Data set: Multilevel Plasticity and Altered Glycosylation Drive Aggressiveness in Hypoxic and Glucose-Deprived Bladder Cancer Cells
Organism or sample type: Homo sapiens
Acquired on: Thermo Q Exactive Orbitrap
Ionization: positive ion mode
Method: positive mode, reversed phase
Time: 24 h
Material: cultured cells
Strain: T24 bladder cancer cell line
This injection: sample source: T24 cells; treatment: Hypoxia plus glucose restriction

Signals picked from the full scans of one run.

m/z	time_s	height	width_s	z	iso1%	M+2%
136.005	651	2.0e5	22	-	-	-
136.038	651	1.8e5	40	-	-	-
148.112	651	6.6e4	166	-	-	-
155.107	651	5.4e4	13	-	-	-
700.571	653	2.1e5	11	-	-	-
496.421	653	1.3e5	5	-	-	-
432.363	653	9.7e4	152	-	-	-
175.081	653	6.2e4	15	-	-	-
85.077	653	6.1e4	55	-	-	-
528.481	653	5.1e4	12	-	-	-
408.368	654	1.4e5	5	-	-	-
193.159	655	2.6e5	7	-	-	-
163.148	655	2.1e5	7	-	-	-
175.148	655	2.1e5	7	-	-	-
181.159	655	1.8e5	8	-	-	-
204.102	655	5.4e4	17	-	-	-
90.092	655	5.0e4	17	-	-	-
528.500	657	5.4e4	17	-	-	-
349.237	658	2.0e5	15	1	28	-
554.447	658	1.7e5	311	-	-	-
136.007	658	9.2e4	11	-	-	-
118.086	658	6.5e4	38	-	-	-
137.132	658	5.8e4	36	-	-	-
134.064	659	2.8e5	293	-	-	-
156.138	659	8.3e4	397	-	-	-
455.444	659	7.4e4	257	-	-	-
453.429	659	6.0e4	43	-	-	-
125.060	659	5.9e4	24	-	-	-
465.428	659	5.6e4	23	-	-	-
150.043	659	4.9e4	39	-	-	-
172.115	661	1.8e5	11	-	-	-
103.095	661	6.1e4	17	-	-	-
557.514	662	8.7e4	271	-	-	-
550.469	662	6.0e4	97	-	-	-
682.575	663	1.9e5	105	-	-	-
563.483	663	1.3e5	304	-	-	-
245.136	663	1.1e5	83	-	-	-
744.588	663	9.0e4	17	-	-	-
513.467	663	8.1e4	260	-	-	-
534.459	663	7.2e4	43	-	-	-
510.524	665	8.8e4	259	-	-	-
153.127	665	6.2e4	24	-	-	-
175.081	665	6.0e4	15	-	-	-
236.113	665	5.7e4	12	-	-	-
130.151	666	8.7e4	16	-	-	-
512.476	666	5.7e4	7	-	-	-
515.428	667	2.3e5	210	-	-	-
506.447	667	2.2e5	185	-	-	-
496.463	667	2.1e5	274	-	-	-
446.378	667	1.3e5	320	-	-	-
117.110	667	8.6e4	17	-	-	-
592.461	667	5.8e4	11	-	-	-
150.048	669	1.2e5	15	-	-	-
174.141	669	1.1e5	15	-	-	-
130.168	669	1.0e5	15	-	-	-
114.099	669	8.6e4	15	-	-	-
102.134	669	7.4e4	12	-	-	-
223.096	669	5.4e4	13	-	-	-
537.469	670	1.1e5	198	-	-	-
144.992	670	5.2e4	8	-	-	-
505.498	672	2.5e5	309	1	37	-
491.482	672	1.5e5	154	-	-	-
612.161	672	1.1e5	8	-	-	-
174.115	672	1.0e5	16	-	-	-
683.578	672	9.1e4	107	-	-	-
494.501	672	9.1e4	150	-	-	-
134.097	672	8.8e4	484	-	-	-
114.085	672	8.5e4	15	-	-	-
174.090	672	6.4e4	96	-	-	-
164.107	672	6.1e4	17	-	-	-
161.132	672	5.1e4	17	-	-	-
568.462	673	2.1e5	308	-	-	-
595.490	673	2.1e5	305	-	-	-
170.096	673	2.0e5	323	-	-	-
517.498	673	2.0e5	312	-	-	-
542.497	673	1.9e5	321	-	-	-
539.428	673	1.8e5	204	-	-	-
190.126	673	1.5e5	322	-	-	-
434.378	673	1.5e5	292	1	37	-
540.482	673	1.4e5	256	-	-	-
551.427	673	1.3e5	308	-	-	-
679.429	673	1.3e5	40	1	50	-
516.432	673	1.1e5	150	-	-	-
114.111	673	1.0e5	326	-	-	-
605.474	673	9.7e4	301	-	-	-
130.043	673	7.4e4	134	-	-	-
117.095	673	6.7e4	15	-	-	-
599.520	673	6.6e4	92	-	-	-
184.073	673	5.6e4	11	-	-	-
443.444	673	5.4e4	8	-	-	-
111.067	673	4.8e4	19	-	-	-
550.556	673	4.8e4	8	-	-	-
578.496	674	2.7e5	313	-	-	-
593.474	674	2.0e5	312	-	-	-
507.513	674	1.8e5	305	-	-	-
498.478	674	1.4e5	260	-	-	-
539.483	674	1.4e5	309	-	-	-
701.557	674	9.2e4	90	-	-	-
416.425	674	8.5e4	213	-	-	-
194.080	674	7.4e4	288	-	-	-
528.481	674	7.1e4	110	-	-	-
306.242	674	7.1e4	315	-	-	-
123.055	674	6.9e4	280	-	-	-
757.555	674	6.3e4	104	-	-	-
537.413	674	6.1e4	35	-	-	-
491.444	674	5.8e4	15	-	-	-
174.120	677	6.2e4	22	-	-	-
90.075	677	5.7e4	11	-	-	-
129.110	677	5.5e4	78	-	-	-
575.484	678	1.1e5	251	-	-	-
562.467	678	7.1e4	162	-	-	-
481.442	680	1.3e5	214	-	-	-
123.081	680	5.1e4	42	-	-	-
611.520	681	5.2e4	24	-	-	-
579.459	682	2.7e5	312	1	42	-
493.498	682	2.1e5	313	-	-	-
756.551	682	1.3e5	216	-	-	-
772.582	682	1.3e5	225	1	56	-
577.443	682	1.2e5	312	-	-	-
561.468	682	1.0e5	229	-	-	-
512.476	682	8.2e4	42	-	-	-
587.484	682	7.8e4	271	-	-	-
469.441	682	7.1e4	62	-	-	-
649.659	682	7.1e4	181	-	-	-
619.488	682	6.8e4	292	-	-	-
540.431	682	6.5e4	62	-	-	-
560.518	682	6.2e4	13	-	-	-
314.147	682	5.8e4	43	-	-	-
136.004	684	2.1e5	12	-	-	-
908.235	684	8.4e4	306	-	-	-
528.432	684	8.3e4	155	-	-	-
75.101	684	5.4e4	12	-	-	-
503.482	685	1.3e5	204	-	-	-
607.489	685	1.1e5	304	-	-	-
520.517	685	8.7e4	135	-	-	-
780.549	685	8.2e4	115	-	-	-
834.237	685	6.8e4	30	-	-	-
470.378	685	6.1e4	46	-	-	-
467.425	685	5.4e4	15	-	-	-
811.601	685	4.9e4	11	-	-	-
149.060	685	4.7e4	36	-	-	-
1039.923	685	4.7e4	13	-	-	-
529.498	686	1.7e5	317	-	-	-
768.587	686	1.1e5	271	-	-	-
245.136	686	8.0e4	28	-	-	-
151.112	686	7.4e4	108	-	-	-
85.085	686	7.3e4	55	-	-	-
616.510	686	6.9e4	52	-	-	-
81.018	686	6.8e4	46	-	-	-
574.467	686	5.9e4	44	-	-	-
562.533	686	5.3e4	12	-	-	-
109.085	688	8.3e4	370	-	-	-
136.033	688	8.1e4	28	-	-	-
591.458	689	1.4e5	312	-	-	-
86.097	689	6.1e4	11	-	-	-
250.988	690	6.5e4	12	-	-	-
174.089	690	5.4e4	22	-	-	-
137.132	690	5.1e4	16	-	-	-
572.538	690	4.7e4	8	-	-	-
516.485	690	4.5e4	11	-	-	-
565.443	692	2.3e5	315	-	-	-
531.514	692	1.8e5	302	-	-	-
551.483	692	1.5e5	305	-	-	-
577.500	692	9.1e4	298	-	-	-
172.153	692	6.6e4	267	-	-	-
603.458	692	6.3e4	42	-	-	-
630.526	692	5.9e4	30	-	-	-
150.043	692	5.1e4	24	-	-	-
590.496	693	2.0e5	285	1	33	-
179.072	693	1.7e5	321	-	-	-
429.372	693	1.7e5	11	-	-	-
597.505	693	1.3e5	304	-	-	-
530.498	693	1.3e5	187	-	-	-
565.500	693	1.2e5	270	-	-	-
447.347	693	1.2e5	13	-	-	-
491.427	693	1.1e5	154	-	-	-
525.467	693	9.7e4	194	-	-	-
479.426	693	7.0e4	154	-	-	-
589.500	693	6.3e4	274	-	-	-
447.381	693	6.1e4	16	-	-	-
516.455	693	6.0e4	30	-	-	-
501.466	693	5.8e4	62	-	-	-
137.107	693	5.7e4	13	-	-	-
451.413	693	5.4e4	11	-	-	-
552.431	693	5.0e4	36	-	-	-
136.005	694	2.6e5	13	-	-	-
249.185	694	1.4e5	7	-	-	-
154.123	694	5.5e4	32	-	-	-
206.100	694	4.9e4	31	-	-	-
560.494	696	2.6e5	302	-	-	-
680.478	696	1.3e5	43	-	-	-
356.279	696	9.4e4	5	-	-	-
159.157	696	5.6e4	66	-	-	-
550.556	696	4.8e4	15	-	-	-
663.452	697	2.6e5	40	1	47	-
483.459	697	2.5e5	228	-	-	-
549.468	698	9.7e4	255	-	-	-
522.525	698	8.8e4	311	-	-	-
216.175	698	7.8e4	370	-	-	-
270.315	698	6.3e4	20	-	-	-
444.404	700	1.7e5	12	-	-	-
112.051	700	7.4e4	306	-	-	-
909.235	700	7.1e4	296	-	-	-
124.076	700	5.0e4	24	-	-	-
532.518	701	7.2e4	278	-	-	-
681.482	701	5.9e4	31	-	-	-
90.092	701	5.3e4	20	-	-	-
504.485	701	4.9e4	15	-	-	-
136.040	704	1.4e5	24	-	-	-
165.056	704	1.0e5	235	-	-	-
150.048	704	5.7e4	50	-	-	-
177.102	704	4.8e4	18	-	-	-
149.988	704	4.6e4	18	-	-	-
144.175	705	1.3e5	312	-	-	-
161.132	705	4.3e4	19	-	-	-
576.481	707	1.7e5	311	-	-	-
147.984	707	5.9e4	238	-	-	-
600.482	707	5.4e4	9	-	-	-
552.481	708	1.8e5	313	-	-	-
566.447	708	1.1e5	277	-	-	-
606.526	708	7.7e4	297	-	-	-
774.597	708	5.3e4	47	-	-	-
437.397	708	5.2e4	11	-	-	-
128.144	708	5.0e4	12	-	-	-
150.043	708	4.9e4	30	-	-	-
130.164	708	4.8e4	38	-	-	-
134.060	708	4.7e4	15	-	-	-
105.070	708	4.5e4	13	-	-	-
451.413	708	4.4e4	9	-	-	-
213.023	708	4.4e4	9	-	-	-
560.538	712	5.1e4	22	-	-	-
186.222	713	7.7e4	175	-	-	-
240.180	713	7.2e4	242	-	-	-
910.234	713	7.0e4	113	-	-	-
130.151	713	5.6e4	47	-	-	-
155.107	713	4.7e4	8	-	-	-
759.220	715	1.7e5	296	-	-	-
245.136	715	7.3e4	5	-	-	-
174.115	715	6.6e4	65	-	-	-
130.123	716	1.1e5	86	-	-	-
440.352	717	6.6e4	5	-	-	-
283.175	717	4.6e4	22	-	-	-
239.149	719	2.5e5	309	-	-	-
806.567	719	1.7e5	108	-	-	-
602.495	719	1.1e5	280	-	-	-
692.521	719	8.9e4	124	-	-	-
484.464	719	8.8e4	156	-	-	-
147.092	719	8.8e4	362	-	-	-
256.227	719	8.1e4	7	-	-	-
621.504	719	7.2e4	208	-	-	-
614.497	719	6.0e4	23	-	-	-
174.092	719	5.6e4	15	-	-	-
601.499	719	5.3e4	9	-	-	-
617.473	719	5.2e4	15	-	-	-
500.425	719	4.8e4	7	-	-	-
90.075	719	4.7e4	13	-	-	-
130.199	719	4.6e4	19	-	-	-
592.511	720	2.0e5	284	-	-	-
588.480	720	1.0e5	282	-	-	-
85.085	720	5.9e4	13	-	-	-
457.459	720	5.2e4	15	-	-	-
479.481	720	5.2e4	39	-	-	-
139.075	720	4.7e4	11	-	-	-
154.123	720	4.5e4	19	-	-	-
121.051	721	2.5e5	274	-	-	-
584.492	721	1.0e5	275	-	-	-
130.167	721	6.1e4	43	-	-	-
86.097	721	6.1e4	27	-	-	-
600.482	723	5.3e4	36	-	-	-
467.426	723	5.0e4	8	-	-	-
544.512	724	1.5e5	312	-	-	-
546.525	725	4.6e4	19	-	-	-
556.512	727	2.8e5	311	-	-	-
807.570	727	8.6e4	115	-	-	-
572.540	727	5.2e4	28	-	-	-
477.428	727	4.7e4	8	-	-	-
214.126	727	4.5e4	12	-	-	-
114.085	727	4.4e4	28	-	-	-
482.405	727	4.2e4	11	-	-	-
534.459	728	5.7e4	39	-	-	-
245.136	728	5.6e4	20	-	-	-
744.588	731	7.3e4	80	-	-	-
174.089	731	5.9e4	93	-	-	-
164.107	731	5.3e4	43	-	-	-
137.107	731	5.0e4	23	-	-	-
121.065	732	4.4e4	5	-	-	-
538.554	734	5.2e4	49	-	-	-
540.431	734	5.1e4	8	-	-	-
601.500	734	5.0e4	8	-	-	-
776.577	734	4.3e4	12	-	-	-
470.378	735	4.8e4	20	-	-	-
149.060	736	5.6e4	147	-	-	-
189.110	736	5.2e4	18	-	-	-
103.095	736	5.0e4	30	-	-	-
151.037	736	4.4e4	15	-	-	-
832.582	738	1.3e5	109	-	-	-
560.538	738	6.0e4	84	-	-	-
591.499	738	5.9e4	63	-	-	-
314.146	738	5.4e4	51	-	-	-
209.154	738	5.2e4	36	-	-	-
1039.923	739	5.3e4	8	-	-	-
537.412	739	5.2e4	54	-	-	-
559.530	739	4.4e4	16	-	-	-
523.450	739	4.1e4	12	-	-	-
150.086	739	4.1e4	16	-	-	-
174.141	740	5.9e4	47	-	-	-
90.092	740	5.5e4	26	-	-	-
592.460	740	5.5e4	47	-	-	-
174.189	740	4.7e4	14	-	-	-
130.199	740	4.0e4	9	-	-	-
534.526	742	6.9e4	278	-	-	-
86.097	742	6.4e4	55	-	-	-
630.525	742	5.6e4	32	-	-	-
412.393	742	4.8e4	9	-	-	-
114.099	742	4.5e4	16	-	-	-
564.481	743	1.8e5	312	-	-	-
136.040	743	1.5e5	14	-	-	-
431.352	743	8.8e4	141	-	-	-
139.988	743	5.8e4	20	-	-	-
614.497	743	5.5e4	11	-	-	-
177.102	743	5.1e4	39	-	-	-
604.511	744	1.1e5	304	-	-	-
240.180	744	6.6e4	165	-	-	-
603.458	744	5.6e4	23	-	-	-
128.082	744	4.8e4	27	-	-	-
168.138	744	4.6e4	15	-	-	-
524.539	746	9.7e4	305	-	-	-
579.499	746	8.5e4	277	-	-	-
143.106	746	5.9e4	34	-	-	-
546.525	746	5.4e4	7	-	-	-
105.070	746	4.9e4	19	-	-	-
758.219	747	2.3e5	300	-	-	-
569.515	747	1.2e5	281	-	-	-
585.505	747	1.1e5	304	-	-	-
479.444	747	5.7e4	88	-	-	-
350.341	748	1.5e5	7	-	-	-
508.518	748	7.7e4	270	-	-	-
536.538	751	9.5e4	309	-	-	-
155.107	751	5.0e4	24	-	-	-
123.081	751	5.0e4	20	-	-	-
154.123	752	6.1e4	50	-	-	-
130.164	752	5.7e4	22	-	-	-
150.043	752	5.4e4	15	-	-	-
500.425	752	4.4e4	12	-	-	-
449.397	752	4.1e4	12	-	-	-
769.591	754	5.2e4	35	-	-	-
516.485	754	4.8e4	9	-	-	-
718.536	755	1.7e5	119	-	-	-
833.585	755	6.8e4	108	1	78	-
171.138	755	5.1e4	16	-	-	-
746.604	755	4.9e4	26	-	-	-
536.518	755	4.9e4	9	-	-	-
429.240	756	2.3e5	7	-	-	-
113.133	756	2.3e5	7	-	-	-
71.086	756	2.1e5	7	-	-	-
261.148	756	9.5e4	5	-	-	-
134.060	756	5.9e4	20	-	-	-
167.034	758	2.7e5	7	-	-	-
190.050	758	2.4e5	8	-	-	-
804.551	758	8.8e4	55	-	-	-
174.136	758	5.6e4	115	-	-	-
437.397	758	5.2e4	19	-	-	-
150.086	758	4.2e4	17	-	-	-
601.500	759	5.1e4	11	-	-	-
129.110	759	4.4e4	31	-	-	-
425.305	760	8.5e4	13	-	-	-
256.175	760	5.9e4	189	-	-	-
502.440	760	5.7e4	177	-	-	-
209.154	760	5.1e4	7	-	-	-
130.165	760	4.9e4	73	-	-	-
206.100	760	4.4e4	15	-	-	-
470.378	760	4.3e4	9	-	-	-
574.467	762	5.7e4	82	-	-	-
259.190	762	5.0e4	5	-	-	-
479.481	762	4.8e4	16	-	-	-
540.431	762	4.6e4	42	-	-	-
412.394	762	4.2e4	9	-	-	-
388.342	763	1.5e5	7	-	-	-
538.511	763	6.7e4	61	-	-	-
110.060	763	6.0e4	156	-	-	-
469.460	763	6.0e4	69	-	-	-
520.487	763	5.4e4	18	-	-	-
90.092	766	4.7e4	35	-	-	-
189.110	767	4.7e4	11	-	-	-
129.110	769	4.8e4	12	-	-	-
157.083	770	5.2e4	12	-	-	-
161.132	770	5.1e4	14	-	-	-
537.412	771	4.9e4	13	-	-	-
121.065	771	4.5e4	16	-	-	-
534.459	773	5.2e4	23	-	-	-
795.606	773	4.8e4	19	-	-	-
611.520	773	4.6e4	11	-	-	-
688.198	774	7.7e4	292	-	-	-
117.091	774	4.6e4	15	-	-	-
312.326	775	1.1e5	8	-	-	-
115.076	775	4.1e4	11	-	-	-
719.540	778	7.3e4	113	-	-	-
130.167	778	5.9e4	36	-	-	-
123.081	778	5.3e4	22	-	-	-
245.136	778	4.9e4	11	-	-	-
